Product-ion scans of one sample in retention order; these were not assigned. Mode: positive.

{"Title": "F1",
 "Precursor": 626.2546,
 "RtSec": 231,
 "msms": [[626.253, 71], [624.035, 27], [623.032, 100], [622.039, 9], [610.253, 4], [609.257, 4], [608.243, 6], [591.220, 4], [564.250, 8], [541.009, 7], [530.260, 6], [466.235, 4], [331.953, 4], [311.940, 6], [291.936, 4], [291.172, 5], [274.934, 6], [95.046, 5]]}

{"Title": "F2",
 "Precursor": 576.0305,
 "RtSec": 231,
 "msms": [[305.202, 11], [298.176, 16], [296.203, 16], [295.694, 12], [278.169, 10], [243.150, 10], [227.103, 11], [221.142, 22], [216.132, 11], [215.119, 11], [199.129, 33], [192.180, 10], [177.110, 34], [175.099, 11], [168.103, 12], [144.074, 23], [133.085, 55], [124.079, 17], [103.037, 11], [102.066, 18], [89.059, 100], [80.055, 30]]}

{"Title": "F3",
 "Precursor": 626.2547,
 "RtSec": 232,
 "msms": [[626.255, 93], [624.034, 32], [623.301, 4], [623.031, 100], [622.029, 7], [611.373, 5], [610.239, 5], [608.241, 8], [580.243, 5], [566.244, 5], [564.252, 9], [530.270, 4], [477.985, 5], [245.936, 4], [215.128, 6]]}

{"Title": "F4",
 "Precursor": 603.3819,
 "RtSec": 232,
 "msms": [[601.344, 9], [586.350, 8], [585.345, 11], [568.346, 7], [567.334, 8], [303.179, 17], [259.151, 22], [217.137, 4], [216.129, 9], [215.127, 100], [133.087, 6], [125.093, 5], [89.059, 6]]}

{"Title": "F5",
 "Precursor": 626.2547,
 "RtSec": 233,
 "msms": [[626.254, 51], [624.043, 17], [623.310, 5], [623.032, 100], [622.029, 10], [609.255, 5], [608.257, 7], [565.254, 4], [564.252, 8], [541.012, 4], [475.984, 4], [352.943, 4], [289.941, 4], [287.935, 5], [259.157, 5], [248.917, 5], [215.128, 16], [145.099, 4], [89.060, 10]]}

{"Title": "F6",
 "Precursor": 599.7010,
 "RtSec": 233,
 "msms": [[599.695, 13], [592.684, 12], [585.340, 24], [567.335, 14], [370.691, 16], [302.177, 11], [283.180, 14], [263.081, 12], [259.156, 17], [256.172, 10], [254.146, 18], [232.129, 16], [221.134, 26], [215.124, 100], [177.113, 51], [133.085, 75], [131.068, 20], [124.079, 11], [124.067, 11], [90.062, 13], [89.060, 58], [87.045, 15]]}

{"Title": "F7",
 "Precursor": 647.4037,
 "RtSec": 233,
 "msms": [[647.407, 42], [630.376, 4], [629.377, 18], [611.363, 13], [347.208, 14], [303.179, 12], [259.158, 11], [241.141, 5], [216.131, 7], [215.127, 100], [133.086, 9], [89.059, 12]]}

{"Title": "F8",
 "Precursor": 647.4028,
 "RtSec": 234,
 "msms": [[647.404, 23], [644.030, 6], [630.382, 8], [629.381, 11], [611.358, 12], [303.178, 16], [259.156, 9], [216.132, 19], [215.126, 100], [197.115, 9], [189.117, 4], [177.114, 7], [133.086, 15], [89.061, 4]]}

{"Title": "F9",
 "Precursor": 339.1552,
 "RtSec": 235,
 "msms": [[339.155, 100], [337.115, 16], [335.024, 12], [321.222, 10], [320.190, 7], [307.155, 13], [303.132, 8], [273.113, 8], [270.106, 7], [267.136, 11], [258.154, 8], [251.057, 9], [240.951, 8], [195.018, 9], [177.112, 9], [167.104, 10], [160.052, 10], [152.154, 13], [149.044, 9], [117.070, 9], [113.034, 7], [112.119, 9]]}

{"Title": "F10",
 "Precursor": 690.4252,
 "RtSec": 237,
 "msms": [[690.431, 91], [688.835, 6], [674.389, 8], [659.049, 5], [507.452, 5], [465.242, 7], [392.228, 7], [347.224, 6], [327.088, 5], [322.139, 6], [303.179, 23], [262.100, 7], [259.153, 12], [257.110, 6], [223.130, 5], [221.142, 10], [216.129, 21], [215.125, 100], [197.118, 12], [133.085, 16], [110.921, 5], [89.058, 9]]}

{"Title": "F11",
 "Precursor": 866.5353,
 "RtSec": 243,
 "msms": [[866.536, 100], [843.917, 9], [833.324, 10], [783.305, 8], [765.367, 8], [695.044, 9], [630.318, 8], [475.189, 10], [410.125, 8], [399.213, 8], [377.226, 8], [346.083, 10], [328.069, 10], [304.184, 9], [259.155, 9], [250.096, 9], [219.140, 9], [215.126, 62], [175.108, 14], [145.104, 7], [133.085, 18], [133.064, 8]]}

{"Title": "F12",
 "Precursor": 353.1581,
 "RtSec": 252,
 "msms": [[353.159, 100], [351.255, 8], [350.137, 7], [342.101, 7], [335.216, 7], [335.118, 8], [306.128, 7], [295.241, 6], [293.129, 9], [236.142, 6], [235.135, 21], [213.126, 6], [173.098, 7], [162.053, 5], [161.128, 5], [145.099, 6], [143.101, 5], [131.091, 5], [130.071, 6], [99.081, 5], [93.069, 6], [83.087, 7]]}

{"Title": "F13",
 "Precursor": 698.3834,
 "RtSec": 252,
 "msms": [[679.375, 8], [554.281, 7], [429.203, 7], [408.222, 9], [407.219, 49], [405.198, 17], [387.195, 17], [379.221, 11], [344.172, 27], [343.167, 11], [303.176, 12], [301.151, 11], [282.133, 25], [281.113, 14], [280.117, 100], [264.124, 22], [253.124, 8], [252.119, 13], [210.109, 10], [208.097, 11], [206.085, 7], [192.104, 9]]}

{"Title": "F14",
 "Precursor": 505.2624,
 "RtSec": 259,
 "msms": [[505.264, 100], [461.126, 12], [453.260, 8], [441.230, 9], [427.202, 8], [418.283, 8], [361.063, 8], [333.155, 33], [315.136, 11], [301.846, 8], [283.167, 12], [268.087, 8], [251.103, 7], [245.063, 8], [225.124, 7], [196.127, 8], [185.127, 11], [165.040, 8], [153.088, 9], [131.084, 8], [95.049, 12], [91.056, 7]]}

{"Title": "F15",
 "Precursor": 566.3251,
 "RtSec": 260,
 "msms": [[552.806, 8], [541.337, 13], [521.178, 9], [506.264, 7], [490.198, 7], [429.209, 8], [407.299, 10], [391.135, 8], [360.155, 8], [335.040, 7], [305.699, 7], [259.952, 8], [249.186, 7], [197.127, 6], [177.116, 13], [171.114, 11], [149.137, 7], [142.025, 100], [133.082, 26], [131.087, 7], [123.081, 6], [89.061, 9]]}

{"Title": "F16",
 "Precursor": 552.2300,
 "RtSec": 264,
 "msms": [[550.386, 9], [549.404, 14], [549.316, 11], [548.231, 15], [547.227, 21], [531.214, 10], [530.218, 22], [529.214, 100], [527.304, 9], [512.199, 19], [511.210, 47], [494.209, 8], [493.198, 12], [431.245, 22], [414.237, 33], [413.238, 55], [397.272, 10], [395.220, 18], [371.197, 8], [211.084, 7], [209.138, 10], [119.083, 9]]}

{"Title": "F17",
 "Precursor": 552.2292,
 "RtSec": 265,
 "msms": [[550.409, 17], [549.405, 32], [548.221, 8], [547.226, 17], [531.220, 15], [530.216, 42], [529.214, 100], [512.208, 22], [511.201, 34], [494.190, 22], [493.195, 39], [431.247, 22], [429.232, 10], [414.236, 20], [413.236, 68], [395.227, 24], [350.176, 9], [190.958, 8], [172.944, 12], [136.921, 13], [135.116, 11], [133.088, 11]]}

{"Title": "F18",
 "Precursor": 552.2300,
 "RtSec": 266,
 "msms": [[549.402, 23], [549.222, 7], [547.226, 29], [531.207, 7], [530.214, 40], [529.214, 100], [515.217, 6], [513.217, 7], [511.205, 27], [494.200, 9], [493.188, 32], [432.256, 11], [431.244, 15], [414.240, 14], [413.236, 57], [396.223, 9], [395.223, 31], [337.230, 6], [321.131, 7], [298.137, 5], [149.132, 8], [133.084, 5]]}

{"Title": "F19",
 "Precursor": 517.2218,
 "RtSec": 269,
 "msms": [[517.223, 43], [514.357, 7], [501.269, 7], [421.255, 9], [398.158, 7], [397.270, 8], [357.280, 12], [348.732, 7], [324.218, 8], [320.674, 9], [243.141, 8], [227.201, 7], [222.071, 10], [215.175, 7], [215.142, 7], [205.161, 9], [199.123, 8], [142.936, 100], [133.084, 19], [121.110, 9], [95.049, 7], [85.087, 7]]}

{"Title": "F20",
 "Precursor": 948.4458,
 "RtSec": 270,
 "msms": [[948.443, 24], [767.572, 14], [571.290, 17], [517.175, 13], [481.254, 12], [473.138, 18], [429.127, 19], [414.280, 12], [397.273, 19], [392.331, 12], [386.092, 12], [385.091, 25], [375.294, 19], [358.279, 44], [357.280, 100], [261.180, 19], [193.129, 12], [187.145, 14], [159.115, 12], [142.938, 20], [137.097, 12], [99.044, 12]]}

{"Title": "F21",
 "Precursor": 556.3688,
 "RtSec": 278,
 "msms": [[556.368, 58], [554.768, 10], [541.388, 16], [539.337, 14], [524.998, 14], [510.930, 13], [493.234, 14], [357.277, 12], [349.269, 11], [295.862, 12], [251.175, 9], [222.120, 10], [183.137, 13], [177.111, 16], [175.136, 12], [173.141, 11], [170.130, 11], [169.122, 100], [155.096, 14], [133.081, 11], [126.043, 12], [102.068, 9]]}

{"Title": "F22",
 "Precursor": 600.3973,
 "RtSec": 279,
 "msms": [[600.399, 38], [598.816, 10], [597.265, 13], [584.370, 8], [583.381, 34], [539.281, 9], [539.232, 9], [498.236, 13], [479.170, 10], [419.198, 14], [417.177, 9], [403.122, 8], [387.229, 9], [378.179, 8], [318.216, 10], [312.140, 8], [233.198, 11], [205.184, 9], [169.121, 100], [159.121, 14], [153.065, 10], [133.083, 16]]}

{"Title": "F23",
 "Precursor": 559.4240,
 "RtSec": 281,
 "msms": [[542.403, 47], [541.393, 73], [538.339, 17], [506.678, 17], [484.361, 16], [475.274, 15], [429.354, 15], [407.331, 21], [397.150, 13], [383.194, 14], [375.182, 14], [291.217, 24], [255.207, 16], [233.172, 27], [231.153, 16], [203.151, 16], [175.135, 72], [169.123, 13], [161.134, 21], [147.114, 15], [117.090, 100], [103.038, 16]]}

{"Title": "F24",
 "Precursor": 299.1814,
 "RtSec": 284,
 "msms": [[299.183, 100], [297.245, 4], [280.232, 2], [279.231, 12], [279.203, 3], [263.154, 2], [254.111, 2], [240.176, 3], [239.166, 6], [229.199, 2], [227.904, 3], [217.050, 3], [185.122, 3], [180.098, 4], [169.122, 5], [166.082, 2], [135.115, 4], [121.083, 3], [115.101, 2], [97.102, 2], [95.087, 5], [91.051, 2]]}

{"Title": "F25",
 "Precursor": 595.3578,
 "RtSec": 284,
 "msms": [[595.350, 12], [470.265, 8], [343.167, 6], [305.182, 14], [304.169, 6], [303.170, 57], [215.128, 5], [181.104, 8], [180.101, 100], [124.076, 6]]}

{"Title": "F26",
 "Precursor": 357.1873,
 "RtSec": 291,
 "msms": [[357.187, 100], [355.264, 13], [340.270, 2], [337.255, 4], [319.238, 2], [310.263, 2], [309.244, 3], [292.225, 3], [267.049, 2], [259.174, 2], [258.983, 2], [203.175, 2], [192.142, 2], [187.037, 2], [175.143, 2], [173.144, 3], [172.118, 2], [161.128, 2], [147.116, 2], [131.088, 2], [93.071, 2], [80.992, 2]]}

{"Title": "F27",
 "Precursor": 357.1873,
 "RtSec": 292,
 "msms": [[357.186, 100], [355.255, 11], [355.186, 3], [337.254, 5], [276.209, 3], [259.169, 5], [256.218, 4], [253.138, 3], [242.192, 4], [222.183, 3], [199.150, 4], [191.099, 3], [189.126, 4], [185.126, 3], [183.179, 4], [175.111, 3], [157.100, 5], [151.145, 3], [139.116, 3], [137.095, 3], [131.084, 3], [95.083, 3]]}

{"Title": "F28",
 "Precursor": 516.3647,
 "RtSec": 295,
 "msms": [[514.358, 21], [498.333, 4], [497.332, 19], [172.141, 11], [171.137, 100], [133.085, 4], [89.059, 5]]}

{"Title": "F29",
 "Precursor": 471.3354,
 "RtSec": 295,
 "msms": [[454.308, 5], [453.305, 17], [172.141, 10], [171.137, 100]]}

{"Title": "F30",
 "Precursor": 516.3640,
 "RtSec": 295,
 "msms": [[514.359, 23], [498.336, 4], [497.332, 19], [172.141, 12], [171.137, 100], [133.085, 5], [89.059, 5]]}

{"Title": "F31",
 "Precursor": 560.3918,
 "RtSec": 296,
 "msms": [[558.385, 38], [542.362, 5], [541.358, 19], [172.141, 10], [171.137, 100], [133.085, 6], [89.060, 5]]}

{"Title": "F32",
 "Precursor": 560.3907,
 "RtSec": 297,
 "msms": [[558.385, 41], [542.362, 5], [541.358, 19], [172.141, 10], [171.137, 100], [133.085, 5], [89.059, 5]]}

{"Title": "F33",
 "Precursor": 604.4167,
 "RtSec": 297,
 "msms": [[602.411, 50], [586.388, 5], [585.385, 15], [172.140, 11], [171.137, 100], [133.085, 6], [89.059, 6]]}

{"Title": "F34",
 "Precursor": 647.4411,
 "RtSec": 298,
 "msms": [[647.440, 18], [629.411, 11], [172.140, 10], [171.137, 100], [133.085, 8], [89.060, 6]]}

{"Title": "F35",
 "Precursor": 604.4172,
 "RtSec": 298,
 "msms": [[602.411, 53], [586.387, 5], [585.385, 15], [172.141, 12], [171.137, 100], [133.085, 6], [89.059, 5]]}

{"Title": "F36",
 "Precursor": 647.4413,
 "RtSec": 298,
 "msms": [[647.441, 18], [629.412, 12], [172.140, 10], [171.137, 100], [133.085, 6], [89.059, 7]]}

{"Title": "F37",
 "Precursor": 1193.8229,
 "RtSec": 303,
 "msms": [[805.545, 5], [804.546, 16], [803.543, 30], [414.270, 26], [413.266, 100]]}

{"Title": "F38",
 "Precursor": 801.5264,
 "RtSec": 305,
 "msms": [[801.523, 6], [414.269, 14], [413.266, 100], [412.253, 15], [411.249, 43], [409.312, 6], [408.311, 16], [392.286, 11], [391.285, 25], [374.276, 5], [373.272, 19], [372.264, 7], [355.261, 12], [310.265, 4], [309.255, 12]]}

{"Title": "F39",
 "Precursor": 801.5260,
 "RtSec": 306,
 "msms": [[801.522, 8], [797.462, 5], [414.268, 21], [413.266, 76], [412.254, 31], [411.249, 100], [409.315, 5], [408.306, 10], [407.296, 6], [392.287, 9], [391.282, 13], [374.277, 6], [373.276, 8], [355.261, 7], [309.257, 11]]}

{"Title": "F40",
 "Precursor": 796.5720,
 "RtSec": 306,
 "msms": [[793.503, 5], [413.267, 22], [412.252, 16], [411.249, 100], [409.313, 5], [408.314, 5], [407.299, 8], [406.293, 43], [392.286, 6], [391.283, 34], [390.274, 9], [389.267, 40], [373.277, 25], [372.262, 24], [371.257, 61], [356.277, 5], [355.261, 12], [354.251, 5], [353.250, 8], [326.260, 6], [325.250, 17], [309.257, 12]]}

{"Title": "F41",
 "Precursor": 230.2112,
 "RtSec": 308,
 "msms": [[230.208, 100], [223.952, 7], [213.202, 5], [212.176, 8], [203.219, 10], [202.212, 37], [181.078, 7], [141.066, 7], [119.084, 9], [86.063, 11], [83.087, 8]]}

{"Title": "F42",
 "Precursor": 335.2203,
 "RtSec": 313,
 "msms": [[335.217, 100], [279.226, 8], [262.223, 7], [197.155, 5], [195.102, 7], [191.074, 7], [169.064, 6], [153.134, 10], [147.107, 7], [142.038, 9], [137.131, 19], [135.120, 8], [95.084, 7], [85.064, 7]]}

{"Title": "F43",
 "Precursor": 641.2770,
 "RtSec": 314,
 "msms": [[641.285, 100], [639.300, 37], [638.348, 7], [583.277, 8], [581.245, 16], [579.277, 16], [521.232, 17], [461.250, 9], [405.156, 9], [387.166, 7], [331.174, 8], [323.259, 21], [317.209, 10], [259.162, 11], [200.149, 12], [199.144, 55], [173.136, 14], [146.084, 8], [145.101, 10], [143.084, 12], [129.073, 13], [89.067, 8]]}

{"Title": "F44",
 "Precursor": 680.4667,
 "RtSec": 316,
 "msms": [[680.468, 100], [678.369, 7], [677.410, 11], [677.031, 5], [660.374, 6], [631.438, 7], [601.102, 5], [366.059, 5], [339.251, 15], [335.164, 33], [332.214, 7], [318.168, 5], [297.205, 5], [292.236, 7], [267.215, 5], [265.181, 5], [260.167, 7], [199.131, 6], [179.102, 6], [145.050, 6], [133.084, 5], [118.094, 6]]}

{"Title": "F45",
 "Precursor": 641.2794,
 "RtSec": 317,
 "msms": [[641.282, 100], [639.301, 73], [639.224, 11], [583.272, 13], [581.265, 18], [580.276, 12], [579.282, 42], [521.242, 12], [519.260, 11], [465.789, 12], [461.214, 16], [459.239, 17], [357.145, 12], [339.200, 12], [331.184, 13], [330.209, 20], [259.167, 32], [200.147, 19], [199.147, 56], [185.150, 14], [168.101, 23], [129.069, 13]]}

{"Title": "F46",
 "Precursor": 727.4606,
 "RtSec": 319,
 "msms": [[727.453, 4], [725.330, 11], [665.316, 4], [433.294, 16], [417.298, 4], [416.288, 21], [415.281, 100], [358.283, 8], [357.277, 9], [336.223, 11], [335.219, 21], [335.164, 6], [324.264, 4], [323.255, 8], [321.237, 5], [89.060, 5]]}

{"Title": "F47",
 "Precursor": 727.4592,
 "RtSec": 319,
 "msms": [[725.331, 8], [724.323, 4], [434.298, 5], [433.293, 16], [417.295, 8], [416.285, 24], [415.280, 100], [410.322, 6], [359.283, 6], [358.278, 7], [357.273, 18], [336.215, 8], [335.220, 32], [323.255, 8]]}

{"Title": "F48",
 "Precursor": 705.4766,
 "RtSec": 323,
 "msms": [[375.288, 7], [373.273, 10], [359.283, 5], [358.281, 25], [357.278, 100], [355.261, 11], [339.269, 5], [215.180, 4]]}

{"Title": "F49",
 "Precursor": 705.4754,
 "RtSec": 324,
 "msms": [[375.288, 7], [374.276, 4], [373.270, 8], [358.282, 25], [357.278, 100], [355.263, 10], [339.268, 6], [221.154, 4], [195.140, 4]]}

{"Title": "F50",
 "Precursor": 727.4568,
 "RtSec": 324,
 "msms": [[725.323, 7], [434.297, 4], [433.290, 19], [416.286, 24], [415.282, 100], [414.269, 6], [413.267, 19], [359.288, 4], [358.286, 8], [357.274, 11]]}

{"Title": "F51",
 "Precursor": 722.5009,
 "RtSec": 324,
 "msms": [[645.313, 4], [433.291, 7], [415.279, 15], [413.264, 8], [410.330, 13], [375.288, 11], [359.283, 5], [358.281, 25], [357.278, 100], [339.263, 8], [285.184, 4], [283.204, 6], [225.164, 8], [221.149, 4], [215.181, 8], [195.137, 5], [163.148, 7], [161.130, 4], [159.118, 5]]}

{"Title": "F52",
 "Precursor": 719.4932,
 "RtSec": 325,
 "msms": [[410.326, 14], [375.289, 10], [373.270, 6], [358.286, 28], [357.276, 100], [355.262, 9], [339.268, 7], [285.182, 4], [225.160, 5], [215.178, 8], [163.149, 5], [147.118, 4]]}

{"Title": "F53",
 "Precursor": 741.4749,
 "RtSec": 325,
 "msms": [[739.459, 12], [739.351, 24], [739.312, 20], [699.322, 11], [679.306, 8], [621.338, 8], [589.329, 7], [434.326, 8], [434.290, 10], [433.293, 32], [431.255, 8], [417.265, 8], [416.285, 37], [415.281, 100], [414.264, 15], [413.267, 35], [411.329, 8], [405.160, 7], [376.303, 8], [357.271, 24], [305.166, 7], [89.060, 9]]}

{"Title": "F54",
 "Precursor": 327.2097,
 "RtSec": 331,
 "msms": [[327.213, 100], [325.206, 1], [311.199, 2], [303.151, 2], [277.217, 2], [247.198, 2], [241.088, 2], [229.213, 2], [227.183, 2], [225.228, 2], [213.054, 3], [201.171, 3], [189.136, 2], [177.021, 2], [171.012, 3], [156.097, 2], [147.129, 2], [117.059, 3], [101.040, 1], [91.053, 3], [85.096, 4], [85.061, 3]]}

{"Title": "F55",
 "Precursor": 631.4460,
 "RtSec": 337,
 "msms": [[631.446, 13], [613.417, 9], [200.172, 13], [199.169, 100], [133.085, 6], [89.059, 5]]}

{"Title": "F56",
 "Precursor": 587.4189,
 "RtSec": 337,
 "msms": [[587.418, 12], [570.395, 5], [569.390, 13], [200.172, 13], [199.168, 100], [133.086, 5], [89.059, 5]]}

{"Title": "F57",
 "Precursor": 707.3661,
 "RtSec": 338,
 "msms": [[707.360, 100], [705.389, 6], [704.477, 9], [699.413, 5], [695.416, 6], [627.467, 14], [619.423, 9], [611.283, 6], [607.428, 11], [606.427, 24], [605.420, 6], [588.420, 12], [587.416, 13], [371.162, 8], [367.182, 7], [349.185, 10], [253.173, 7], [227.196, 5], [200.174, 12], [199.167, 9], [133.085, 10], [89.058, 8]]}

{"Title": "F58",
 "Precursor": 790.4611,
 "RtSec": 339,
 "msms": [[695.486, 11], [694.481, 39], [693.475, 100], [689.527, 11], [467.309, 4], [199.167, 20]]}

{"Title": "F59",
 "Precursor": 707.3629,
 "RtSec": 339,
 "msms": [[707.361, 100], [705.438, 15], [704.500, 5], [703.425, 8], [687.418, 6], [628.461, 5], [627.465, 14], [607.436, 11], [606.435, 9], [605.405, 5], [589.425, 5], [465.070, 7], [383.304, 5], [349.182, 7], [344.228, 6], [339.255, 7], [271.217, 5], [227.202, 8], [210.126, 5], [199.169, 13], [133.083, 7], [89.059, 11]]}

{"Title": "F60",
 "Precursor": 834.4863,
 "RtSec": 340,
 "msms": [[817.451, 4], [739.504, 9], [738.505, 45], [737.503, 100], [733.547, 8], [199.169, 9]]}

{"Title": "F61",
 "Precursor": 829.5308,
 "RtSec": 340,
 "msms": [[827.491, 9], [827.368, 7], [826.468, 6], [825.462, 5], [738.509, 13], [737.503, 100], [733.542, 26], [732.550, 61], [716.523, 5], [715.513, 5], [547.330, 5], [481.177, 7], [301.277, 4], [279.848, 5], [257.243, 6], [253.149, 4], [227.199, 6], [213.218, 5], [199.169, 7], [177.111, 12], [133.084, 4], [89.059, 8]]}

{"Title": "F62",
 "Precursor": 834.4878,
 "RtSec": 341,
 "msms": [[739.507, 8], [738.507, 36], [737.502, 100], [733.550, 15], [199.166, 6]]}

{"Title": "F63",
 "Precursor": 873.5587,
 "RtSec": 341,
 "msms": [[869.507, 6], [797.512, 4], [782.528, 23], [781.530, 100], [781.454, 4], [781.408, 5], [778.583, 8], [777.572, 29], [776.570, 73], [776.503, 4], [760.553, 5], [759.553, 9], [221.136, 5], [177.113, 14], [175.097, 5], [133.085, 25], [89.058, 7], [85.103, 4]]}

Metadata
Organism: Homo sapiens
Instrument: maXis impact HD
Sample: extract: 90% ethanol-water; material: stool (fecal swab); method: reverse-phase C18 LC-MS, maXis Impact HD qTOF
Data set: American Gut Phase 1 - Metabolomics
Repository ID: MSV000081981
